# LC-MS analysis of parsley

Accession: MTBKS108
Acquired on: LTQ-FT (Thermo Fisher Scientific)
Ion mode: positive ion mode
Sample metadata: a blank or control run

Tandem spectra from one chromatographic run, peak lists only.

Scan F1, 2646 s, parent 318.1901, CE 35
mz	int
113.1258	58
137.1137	141
140.9940	65
155.0841	72
179.1277	149
184.9684	48
194.1401	78
203.1384	99
212.7789	48
223.0442	55
255.0818	665
262.2378	332
271.9279	246
273.1592	676
277.0325	109
282.9745	556
287.0045	81
288.0947	64
290.2163	55
294.8879	63
300.0719	800
300.9780	999

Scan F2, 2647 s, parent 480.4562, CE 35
mz	int
227.1445	187
239.1834	91
277.7832	74
279.7294	143
292.0316	100
306.0131	93
350.3851	202
358.9466	74
392.2125	368
402.1982	195
407.3888	117
417.0203	100
423.3844	290
433.0226	135
435.0053	135
439.1214	288
444.1031	126
444.8194	185
461.8709	559
462.9594	999
464.7778	100
471.4441	370

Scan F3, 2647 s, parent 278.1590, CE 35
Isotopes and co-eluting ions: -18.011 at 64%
mz	int
100.9311	73
120.8446	96
151.9765	56
164.1895	109
166.0562	87
169.0159	93
187.1099	106
201.0499	174
203.0446	68
207.1104	56
215.0311	197
218.1561	130
219.1512	108
220.1769	59
233.1383	129
236.2758	570
237.1139	318
242.2391	282
242.8997	606
247.2562	116
260.0885	999
260.9904	319

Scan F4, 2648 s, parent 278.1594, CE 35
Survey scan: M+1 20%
mz	int
92.9398	76
98.8873	266
114.8795	153
143.0757	54
177.0996	61
182.8797	82
200.8539	100
215.2505	61
222.0849	136
230.0412	83
231.9692	205
232.8859	79
235.0381	72
236.1840	701
237.0057	999
243.1750	221
249.7762	79
254.9315	90
257.9276	87
259.2480	104
260.0785	688
260.9500	535

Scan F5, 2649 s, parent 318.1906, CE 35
mz	int
168.9569	60
179.0502	111
181.1230	177
199.0345	59
221.0940	56
226.1058	71
229.9558	82
237.0781	106
240.8643	54
255.1825	818
258.1825	52
258.8781	137
262.1740	115
269.1293	89
272.3337	127
273.1611	458
277.0208	356
282.0985	96
283.1820	79
287.2330	185
300.0363	999
301.0621	569

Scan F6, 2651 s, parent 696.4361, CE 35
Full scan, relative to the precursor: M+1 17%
mz	int
264.9289	16
267.3027	12
309.1335	19
352.7166	19
397.0920	40
441.3333	46
485.0604	12
502.7164	10
547.5646	16
602.1011	17
620.0079	14
635.1606	12
654.0870	19
660.7960	16
673.4855	17
674.2884	36
678.2084	50
679.3459	999

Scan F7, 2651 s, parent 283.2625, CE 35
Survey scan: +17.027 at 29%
mz	int
81.0644	50
95.0273	214
97.0907	56
106.9522	56
109.0298	157
121.0507	120
123.0128	87
124.9181	68
135.0940	204
149.0807	126
163.2139	87
164.9986	66
169.0062	53
191.2074	62
195.0537	45
209.1391	105
227.1247	47
237.0258	75
241.2986	69
242.1561	47
265.2184	999
267.0745	89

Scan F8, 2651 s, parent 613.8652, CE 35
mz	int
251.0652	390
396.2757	340
397.2354	395
509.4898	999
541.1773	390
550.2968	464
580.4636	288
595.1395	669

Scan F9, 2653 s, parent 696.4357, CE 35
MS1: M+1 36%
mz	int
220.9759	47
309.1253	33
352.9705	45
380.8184	12
397.1376	19
415.2411	18
441.3959	24
484.9352	21
503.6548	17
527.8746	10
529.2321	19
534.2910	32
573.9890	23
591.1088	37
622.5078	33
650.4140	23
678.6606	293
679.3946	999

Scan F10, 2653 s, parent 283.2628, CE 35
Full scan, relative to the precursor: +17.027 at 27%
mz	int
93.0372	45
94.9698	165
96.9335	52
108.9828	122
121.0148	142
123.0943	61
135.0440	153
149.1314	109
151.0534	85
155.1474	37
163.1743	72
165.0547	46
177.0086	87
185.1788	43
209.1053	51
213.1511	35
225.1381	95
241.2076	44
241.8409	144
247.2211	471
265.1696	999
268.1960	36

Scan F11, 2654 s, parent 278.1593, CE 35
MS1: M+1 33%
mz	int
97.1208	58
138.1200	44
165.1033	112
165.9313	65
201.0007	171
204.1357	172
205.9291	82
222.1834	44
228.0573	89
232.0347	282
232.9015	122
234.1297	400
235.1247	449
236.1451	983
237.0239	999
238.0368	47
242.7936	904
245.7969	78
255.0696	155
260.0717	980
261.1142	431
262.8090	47

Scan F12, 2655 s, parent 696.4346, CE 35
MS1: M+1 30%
mz	int
265.2018	44
283.1273	23
308.9052	57
353.4215	11
397.2140	21
440.9010	89
484.9444	19
501.8188	14
547.1935	11
591.3156	25
635.2883	52
651.1118	15
660.5092	15
679.3032	999
679.9665	23

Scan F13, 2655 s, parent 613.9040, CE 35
mz	int
306.2465	370
370.0635	247
409.9412	121
592.5759	591
595.0449	999
596.3987	97

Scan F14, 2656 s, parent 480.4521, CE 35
mz	int
300.7523	96
335.2103	394
368.2258	142
381.3153	202
384.9529	254
400.9296	177
433.7312	188
439.3929	488
443.7859	610
453.9846	98
460.8943	96
462.1749	999
463.2892	266
463.9547	153
465.0068	165

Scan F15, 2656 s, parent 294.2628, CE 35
mz	int
173.1243	22
180.9737	18
230.2192	27
231.0162	58
249.0598	999
253.9787	18
258.9854	13
276.1826	81
277.0244	25

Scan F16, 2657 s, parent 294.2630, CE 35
mz	int
100.9944	19
172.9220	15
181.0338	11
230.8300	65
231.9014	15
235.1371	12
249.0889	999
252.1424	12
252.8593	20
253.7716	16
258.3068	30
259.0090	20
267.2065	15
269.0387	13
270.8895	11
276.0618	127
276.9662	32

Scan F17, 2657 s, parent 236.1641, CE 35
mz	int
151.0460	85
165.9717	999
178.9288	13
180.1048	26
217.9997	11
221.0712	40

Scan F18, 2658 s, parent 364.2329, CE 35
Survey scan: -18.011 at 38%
mz	int
108.9217	91
115.0675	383
122.9666	256
124.8625	144
139.0313	147
140.9846	119
162.1537	78
169.1057	599
183.1408	74
198.2423	76
234.1843	71
242.9463	101
251.2597	158
283.1519	217
300.8705	437
317.9013	113
323.2130	181
328.8645	383
346.1198	999
347.0988	330
350.1399	146
355.3662	341

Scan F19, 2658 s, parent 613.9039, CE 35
mz	int
225.2186	257
281.2710	142
524.1962	226
555.3832	423
557.7933	142
594.4575	204
595.9101	999
596.5118	94

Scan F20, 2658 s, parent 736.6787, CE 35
mz	int
492.3492	584
547.8268	342
580.4579	638
585.7858	698
671.8107	855
679.2975	311
691.0402	636
700.0565	999
719.4426	734

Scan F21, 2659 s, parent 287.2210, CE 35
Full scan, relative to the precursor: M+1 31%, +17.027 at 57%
mz	int
123.1294	65
124.8712	61
145.0190	40
147.9936	40
158.9778	44
161.0475	143
163.0130	42
174.9496	478
187.1057	83
189.0910	104
191.1388	38
199.2537	38
213.2358	49
222.9901	288
224.8275	328
231.1910	65
240.9031	92
243.2438	62
251.2443	84
256.0724	53
269.3395	999
270.2268	115

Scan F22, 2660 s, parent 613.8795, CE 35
mz	int
356.8782	85
447.3735	221
551.2713	57
556.7929	212
570.5298	99
594.1248	126
595.7660	999
596.4719	191
597.2029	152

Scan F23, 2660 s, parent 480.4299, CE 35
mz	int
166.9348	458
213.1003	533
222.0945	474
241.1754	187
267.0328	562
308.3619	258
347.0529	363
383.1652	406
399.0765	518
419.8123	241
426.7380	356
433.9654	327
434.8954	383
435.7248	327
438.9146	494
441.9977	602
444.0580	308
444.6698	204
456.7838	204
458.8044	439
462.2414	999
464.8028	313

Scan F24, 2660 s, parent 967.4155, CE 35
mz	int
834.7752	999

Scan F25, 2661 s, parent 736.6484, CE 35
mz	int
610.7630	999
718.8840	540

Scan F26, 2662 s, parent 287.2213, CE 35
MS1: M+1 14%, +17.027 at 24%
mz	int
101.9749	48
125.0048	162
131.1353	36
145.0579	38
163.1381	135
175.0007	404
187.0247	66
202.1939	40
205.1080	45
213.0927	62
222.9892	147
224.8289	251
226.7448	119
241.0790	120
243.7639	107
246.0485	152
251.1221	38
251.9805	33
255.1524	61
258.7357	38
269.0273	999
270.0352	239

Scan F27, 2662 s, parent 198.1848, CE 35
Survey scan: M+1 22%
mz	int
66.9640	255
68.9563	485
71.9003	227
78.9330	235
80.9814	500
82.8948	986
84.9290	156
85.9817	209
93.0260	446
95.0063	475
96.9287	999
99.9730	432
107.0747	664
109.0633	171
111.0330	425
114.0220	294
121.0057	562
125.0503	198
128.1337	276
135.0015	152
156.0853	129
180.1081	229

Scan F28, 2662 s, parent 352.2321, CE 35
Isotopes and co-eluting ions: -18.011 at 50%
mz	int
101.1359	160
111.0460	50
113.0282	153
115.0265	81
123.1078	146
131.0201	114
141.0936	53
177.0294	58
179.0959	61
213.2138	109
256.2964	47
278.1819	237
283.2599	53
288.8875	589
306.8555	100
308.2740	168
310.1412	87
310.9810	319
324.0339	53
334.2181	999
335.1568	288
336.9851	88

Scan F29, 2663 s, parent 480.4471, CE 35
mz	int
262.1568	263
270.9205	206
363.2767	698
400.9607	223
406.3000	341
421.9314	598
427.4190	656
434.2901	381
439.2156	437
443.8087	700
460.3428	263
462.4942	999
463.9592	183
470.3791	223

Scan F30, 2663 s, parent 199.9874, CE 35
mz	int
111.0818	15
158.8193	999
176.8161	16
181.0869	12
182.0340	18

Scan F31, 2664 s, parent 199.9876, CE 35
mz	int
110.9617	17
158.9008	999
182.1759	13

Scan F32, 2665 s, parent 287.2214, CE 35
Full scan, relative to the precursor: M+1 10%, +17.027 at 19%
mz	int
83.0250	68
99.0305	61
105.0728	47
110.8743	113
149.1621	55
159.0796	43
175.0348	198
180.9561	105
195.0600	63
199.0575	147
201.1182	60
211.0494	92
222.9807	192
240.9745	157
242.1957	65
245.9641	435
250.7969	94
254.9720	44
259.2879	113
268.0395	44
269.0940	999
270.2457	178

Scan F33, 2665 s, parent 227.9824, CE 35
mz	int
109.1139	10
134.8926	18
168.9465	15
186.8548	999
192.1382	11
209.1123	75
210.0550	46
211.1557	17

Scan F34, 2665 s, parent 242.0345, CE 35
mz	int
80.9769	210
85.0956	194
90.9984	63
95.0499	130
110.8575	112
120.9937	106
124.1510	112
139.0631	55
148.1492	65
168.0010	65
182.1867	133
185.2269	59
186.2018	49
196.1136	127
199.8390	111
200.9762	930
204.9447	258
205.8040	72
211.9175	57
223.1405	721
224.1537	999
225.1531	139

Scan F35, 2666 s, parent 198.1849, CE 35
mz	int
66.9999	149
68.9354	466
72.0012	161
78.9545	221
81.0134	469
83.0037	716
85.9228	148
93.0251	394
95.0162	458
97.0225	999
99.9922	365
107.0348	537
109.0258	113
110.9596	328
114.0111	342
121.0771	346
124.0466	115
125.0759	132
128.0974	238
156.0701	136
163.1700	129
180.0788	231

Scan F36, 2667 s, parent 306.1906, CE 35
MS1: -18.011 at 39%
mz	int
124.9963	201
143.1280	143
164.1953	190
164.8879	196
168.9213	394
178.9532	108
180.1251	120
181.1467	83
200.9569	167
217.0853	145
228.7918	87
232.2737	124
243.1597	844
246.7407	175
250.0905	91
261.1394	202
265.0329	715
268.0633	88
271.1219	107
276.1660	142
288.2913	999
288.9598	899

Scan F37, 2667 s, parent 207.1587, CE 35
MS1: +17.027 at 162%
mz	int
88.9777	191
100.9180	26
107.0662	11
122.9772	11
131.0608	13
132.9249	517
135.1683	12
145.0878	315
149.0659	11
150.9807	999
161.0821	12
165.0388	16
165.8870	22
179.1399	13
189.2068	101

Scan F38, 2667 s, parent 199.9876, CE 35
mz	int
69.9350	14
79.0193	11
81.0747	12
81.9535	17
82.9586	39
83.9750	11
95.9715	16
96.9781	15
98.0867	26
100.0432	19
111.0522	16
112.1230	24
121.0750	11
122.0448	11
158.8503	999
183.0531	18

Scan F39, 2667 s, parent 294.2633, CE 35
mz	int
101.0417	17
123.0515	21
173.0019	17
219.0205	11
231.2460	13
249.0434	999
252.8291	27
259.1521	19
263.0654	10
276.0627	72
276.9384	41

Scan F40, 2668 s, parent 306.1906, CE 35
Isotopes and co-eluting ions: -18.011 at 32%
mz	int
97.1052	102
109.0515	46
115.1119	173
124.9766	50
142.9657	64
156.9632	46
193.1182	73
195.1938	55
199.0898	76
215.1954	80
224.9951	79
232.0442	252
234.1476	83
242.8955	812
249.2175	44
257.3121	94
260.2564	302
261.0237	204
265.0170	363
271.0433	117
287.9935	752
288.9303	999

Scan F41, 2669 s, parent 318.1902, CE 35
mz	int
137.1061	72
164.0382	125
182.8032	150
189.8649	61
199.1555	187
222.0807	102
237.1105	278
240.9552	58
243.2722	82
254.9625	452
259.1756	102
272.0153	310
272.9549	539
277.1034	107
282.1418	80
283.1802	75
294.9330	49
296.3470	172
297.8127	66
300.2504	999
301.2129	427
302.8973	44

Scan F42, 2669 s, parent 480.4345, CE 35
mz	int
141.1268	142
184.9049	83
209.1458	211
254.8432	117
266.1646	136
308.1786	267
314.3874	231
351.3981	90
368.2391	83
382.8492	84
390.3600	96
416.2067	96
417.0968	204
420.1060	184
424.0887	96
433.9662	252
435.2276	69
436.9032	69
439.1481	293
444.7130	220
462.3993	999
463.2173	275

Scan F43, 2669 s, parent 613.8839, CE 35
mz	int
225.0487	122
518.1133	162
524.1707	396
567.8878	999
578.0164	291
595.5358	749

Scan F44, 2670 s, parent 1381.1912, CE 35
mz	int
1290.7312	999

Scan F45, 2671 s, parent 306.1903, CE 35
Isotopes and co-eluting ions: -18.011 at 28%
mz	int
96.9177	308
114.9751	290
124.9124	125
142.9861	147
169.0547	241
186.9211	157
192.1680	113
208.2029	154
231.8762	145
242.2837	260
243.1031	881
244.2331	119
248.0358	220
249.9563	266
260.0859	387
261.0112	485
263.9741	282
264.8781	120
271.0040	334
277.9138	204
282.8458	155
289.1873	999

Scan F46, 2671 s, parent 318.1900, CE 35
mz	int
100.9016	127
132.9445	64
158.8259	67
172.1508	60
174.1194	135
214.9239	181
227.0957	67
237.0719	119
255.0337	512
259.9731	73
265.1729	56
272.2995	335
273.0818	498
276.8130	234
283.1877	80
287.0382	60
290.0286	74
299.9400	744
300.9602	999
301.8524	141
302.9248	78
308.7959	144

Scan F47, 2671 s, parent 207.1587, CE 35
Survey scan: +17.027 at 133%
mz	int
89.0090	183
100.9271	32
105.1229	10
107.0969	27
118.9241	11
122.9858	18
133.0296	516
134.9874	15
145.0117	346
151.0769	999
161.0578	11
163.1682	11
165.9031	32
189.0442	92

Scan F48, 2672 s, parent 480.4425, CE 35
mz	int
304.9059	98
371.0988	117
416.4000	126
420.2865	155
421.1694	184
423.0921	69
438.8354	917
445.1860	681
457.0178	535
459.8934	88
462.0476	999
463.2303	510

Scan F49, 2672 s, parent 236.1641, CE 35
mz	int
150.9808	71
166.0014	999
180.1145	20
217.9586	19
221.0182	25

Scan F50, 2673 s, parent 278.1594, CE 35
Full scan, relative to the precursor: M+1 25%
mz	int
136.1402	69
141.1862	70
150.9191	66
164.0290	83
165.9837	60
180.8500	163
200.9858	180
204.1145	333
205.0248	69
215.0988	152
218.2492	71
228.2631	95
231.7521	191
236.2528	999
237.1248	840
242.1052	245
242.8238	969
250.0502	121
251.2123	77
254.2649	80
260.1138	810
261.0353	587

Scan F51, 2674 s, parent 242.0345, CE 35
mz	int
81.0859	67
95.0924	39
109.0901	24
123.0512	147
123.9456	37
127.1110	41
144.9455	24
149.0602	44
152.9892	31
169.2002	17
170.1666	17
171.1837	15
182.1832	15
195.0689	24
196.1903	140
200.9590	999
202.8192	21
205.1774	78
218.8115	34
223.1357	323
224.1286	469
225.1882	48

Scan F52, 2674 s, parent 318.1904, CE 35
mz	int
154.9420	85
192.1548	76
199.1989	112
209.1125	73
211.2056	82
237.0663	220
254.1011	86
255.0774	539
258.0787	189
260.0647	78
269.2475	71
272.1617	269
272.9961	479
276.2566	107
277.0075	580
282.2660	144
283.0920	239
286.8916	227
294.8482	92
297.9447	72
299.9106	999
300.9385	998

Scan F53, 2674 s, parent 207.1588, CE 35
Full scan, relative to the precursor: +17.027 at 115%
mz	int
88.9607	223
100.8847	14
119.0091	14
123.0670	26
132.9641	529
144.9950	325
147.1527	16
150.9623	999
160.9811	21
165.0266	16
165.9238	34
179.0459	37
189.0973	132

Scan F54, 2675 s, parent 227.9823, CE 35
mz	int
169.1412	12
186.8973	999
191.1139	10
209.0583	29
210.0747	35

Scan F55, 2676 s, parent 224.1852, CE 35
mz	int
178.0618	38
179.9825	13
182.8999	942
200.8441	40
203.9980	17
207.0454	999
208.0680	114

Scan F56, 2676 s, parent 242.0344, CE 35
mz	int
81.0499	182
94.9292	117
109.0369	201
122.9832	276
128.0769	126
132.8923	98
135.0935	259
138.9525	157
140.8852	171
149.0124	211
156.0624	103
158.1950	186
170.8559	112
179.2147	217
196.1866	241
205.1066	355
205.9621	122
207.1421	231
223.1532	772
224.1572	999
225.0159	531
227.2837	172

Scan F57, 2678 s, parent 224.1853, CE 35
mz	int
164.9731	12
166.1718	13
177.8265	26
179.9662	13
182.9139	900
206.1433	53
207.0728	999
208.0423	96
210.0922	11

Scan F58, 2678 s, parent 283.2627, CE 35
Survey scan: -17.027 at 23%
mz	int
80.9648	49
93.0726	46
94.8997	187
96.9275	67
109.0536	119
121.0651	99
123.0867	74
135.0490	155
149.1832	105
155.1615	52
163.0670	92
164.9303	69
169.0179	90
177.0861	70
191.1501	72
195.1105	46
209.1193	135
225.1000	47
241.2023	61
247.2664	347
265.1938	999
266.0521	69

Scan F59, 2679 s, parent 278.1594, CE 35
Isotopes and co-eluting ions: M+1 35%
mz	int
101.0032	36
104.9336	39
110.8617	36
142.9676	42
147.0004	58
164.0109	93
200.8102	122
204.1460	362
208.8902	43
215.1157	231
229.1074	55
234.2281	73
235.0926	149
236.1071	563
237.0059	553
246.0384	120
247.1710	51
248.0776	60
250.1393	117
251.0683	57
259.9644	999
260.9868	485

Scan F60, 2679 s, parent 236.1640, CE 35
mz	int
151.0759	75
166.0096	999
180.0898	27
217.9145	13
221.1716	33
